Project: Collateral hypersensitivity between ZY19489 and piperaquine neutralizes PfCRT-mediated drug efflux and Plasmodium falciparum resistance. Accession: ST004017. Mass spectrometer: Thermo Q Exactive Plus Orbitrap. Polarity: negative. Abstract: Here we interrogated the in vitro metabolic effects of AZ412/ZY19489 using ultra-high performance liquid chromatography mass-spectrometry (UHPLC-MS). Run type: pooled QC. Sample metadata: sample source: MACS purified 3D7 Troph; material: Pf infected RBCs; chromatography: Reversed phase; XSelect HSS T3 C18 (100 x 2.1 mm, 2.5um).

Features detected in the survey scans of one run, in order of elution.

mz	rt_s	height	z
391.298	1209	6.0e4	-
567.440	1209	5.5e4	-
256.237	1209	5.1e4	-
279.209	1210	4.4e5	1
304.170	1210	1.6e5	-
455.314	1210	1.6e5	-
480.419	1210	1.4e5	-
313.080	1210	1.3e5	-
351.207	1210	1.0e5	-
375.251	1210	9.0e4	-
425.259	1210	6.9e4	-
486.429	1210	6.9e4	-
491.314	1210	6.8e4	-
269.196	1210	6.5e4	-
415.356	1210	6.3e4	-
395.329	1210	6.0e4	-
288.219	1211	3.4e5	-
335.235	1211	2.4e5	-
509.361	1211	1.6e5	-
320.308	1211	1.4e5	-
376.251	1211	9.6e4	-
333.233	1211	9.1e4	-
336.275	1211	8.2e4	-
362.231	1211	7.5e4	-
484.414	1211	7.2e4	-
495.309	1211	6.8e4	-
317.141	1211	6.7e4	-
454.330	1211	6.5e4	-
420.325	1211	6.2e4	-
373.245	1211	6.0e4	-
491.387	1211	5.5e4	-
384.296	1211	5.2e4	-
431.293	1211	1.2e5	-
380.330	1211	9.2e4	-
276.198	1211	8.7e4	-
327.266	1211	7.4e4	-
394.244	1211	6.1e4	-
388.234	1211	5.7e4	-
372.288	1212	2.9e5	-
350.218	1212	9.4e4	-
344.201	1212	8.9e4	-
342.266	1212	8.7e4	-
356.265	1212	8.2e4	-
454.356	1212	6.5e4	-
526.387	1212	6.1e4	-
349.222	1212	5.7e4	-
349.287	1212	5.5e4	-
430.282	1212	5.3e4	-
449.304	1212	4.2e5	1
351.303	1212	1.7e5	-
616.546	1212	1.4e5	1
334.217	1212	1.4e5	-
407.329	1212	1.1e5	-
331.217	1212	9.6e4	-
327.219	1212	5.2e4	-
489.276	1213	7.2e4	-
308.201	1213	6.7e4	-
277.164	1213	6.1e4	-
400.283	1213	5.6e4	-
437.376	1213	5.3e4	-
443.270	1213	5.3e4	-
301.251	1213	5.3e4	-
365.282	1213	3.5e5	1
439.275	1213	2.2e5	1
263.166	1213	1.4e5	-
258.198	1213	1.2e5	-
571.167	1213	1.1e5	-
337.228	1213	7.2e4	-
341.319	1213	7.1e4	-
455.278	1213	5.9e4	-
346.261	1213	5.7e4	-
432.277	1213	5.6e4	-
455.270	1213	5.6e4	-
320.201	1214	5.5e5	1
264.198	1214	4.8e5	1
326.199	1214	3.6e5	1
479.387	1214	3.5e5	1
266.177	1214	2.6e5	-
276.055	1214	7.0e4	-
428.278	1214	6.3e4	-
346.217	1214	6.0e4	-
361.251	1215	2.2e5	1
373.236	1215	1.7e5	-
416.265	1215	1.5e5	-
413.199	1215	1.3e5	-
265.193	1215	1.1e5	-
368.201	1215	1.1e5	-
398.235	1215	9.1e4	-
261.198	1215	7.0e4	-
415.269	1215	6.6e4	-
352.265	1215	6.3e4	-
408.260	1215	6.2e4	-
398.220	1215	6.0e4	-
313.240	1215	5.8e4	-
451.319	1215	2.5e5	1
433.347	1215	2.5e5	1
285.208	1215	1.2e5	-
511.377	1215	7.8e4	-
383.265	1215	5.5e4	-
330.209	1215	5.1e4	-
465.299	1216	3.4e5	1
296.224	1216	3.3e5	1
294.209	1216	2.9e5	1
338.271	1216	2.7e5	1
313.215	1216	2.2e5	-
448.308	1216	1.9e5	1
329.282	1216	1.8e5	-
411.361	1216	1.1e5	-
294.245	1216	7.9e4	-
346.252	1216	6.1e4	-
578.419	1216	5.6e4	-
389.241	1216	1.8e5	-
349.192	1216	1.2e5	-
323.272	1216	6.8e4	-
442.294	1216	6.3e4	-
367.214	1216	6.2e4	-
568.508	1217	3.9e5	1
453.299	1217	3.4e5	1
439.356	1217	3.0e5	1
378.267	1217	1.5e5	-
434.293	1217	9.6e4	-
440.259	1217	8.9e4	-
429.254	1217	8.6e4	-
306.185	1217	7.3e4	-
386.293	1217	6.5e4	-
612.571	1217	6.2e4	-
345.277	1217	5.9e4	-
441.254	1217	5.7e4	-
421.249	1217	5.5e4	-
464.303	1217	4.9e5	1
405.277	1217	2.1e5	1
491.361	1217	9.3e4	-
508.413	1217	8.2e4	-
496.414	1217	6.9e4	-
352.214	1217	6.6e4	-
334.198	1217	6.6e4	-
315.186	1217	5.5e4	-
484.377	1218	3.8e5	1
413.105	1218	3.7e5	1
460.333	1218	2.1e5	-
445.322	1218	1.5e5	1
360.277	1218	8.9e4	-
407.251	1218	8.5e4	-
556.471	1218	7.6e4	-
523.377	1218	7.5e4	-
462.329	1218	6.0e4	-
424.356	1218	5.3e4	-
429.298	1219	4.4e5	1
465.371	1219	4.2e5	1
405.254	1219	2.9e5	-
422.293	1219	2.2e5	1
332.201	1219	2.0e5	-
407.282	1219	9.0e4	-
330.266	1219	7.7e4	-
257.177	1219	5.6e4	-
350.283	1219	5.3e4	-
390.267	1219	1.3e5	-
388.228	1219	1.1e5	-
359.272	1219	8.9e4	-
257.213	1219	7.8e4	-
343.298	1219	7.6e4	-
390.244	1219	7.1e4	-
434.256	1219	6.5e4	-
347.249	1219	6.1e4	-
431.342	1220	3.8e5	-
412.272	1220	3.7e5	1
255.209	1220	1.7e5	-
277.229	1220	1.6e5	-
459.204	1220	1.6e5	-
811.536	1220	1.4e5	-
350.254	1220	7.8e4	-
467.387	1220	7.2e4	-
268.156	1220	6.4e4	-
497.325	1220	5.9e4	-
442.330	1220	5.7e4	-
468.346	1220	5.6e4	-
408.277	1220	4.2e5	1
302.190	1220	3.8e5	1
410.256	1220	2.0e5	-
380.293	1220	1.6e5	-
533.434	1220	8.8e4	-
386.212	1220	8.3e4	-
446.293	1220	8.2e4	-
313.222	1220	8.0e4	-
534.393	1220	6.8e4	-
395.366	1220	6.6e4	-
509.325	1220	6.5e4	-
485.280	1220	6.0e4	-
422.340	1220	5.4e4	-
414.243	1220	5.2e4	-
537.429	1221	2.5e5	1
347.212	1221	1.3e5	-
528.352	1221	5.7e4	-
388.283	1221	5.4e4	-
368.282	1221	5.1e4	-
376.233	1221	5.4e5	-
430.366	1221	4.4e5	1
375.237	1221	2.8e5	-
345.233	1221	2.4e5	-
309.256	1221	2.2e5	-
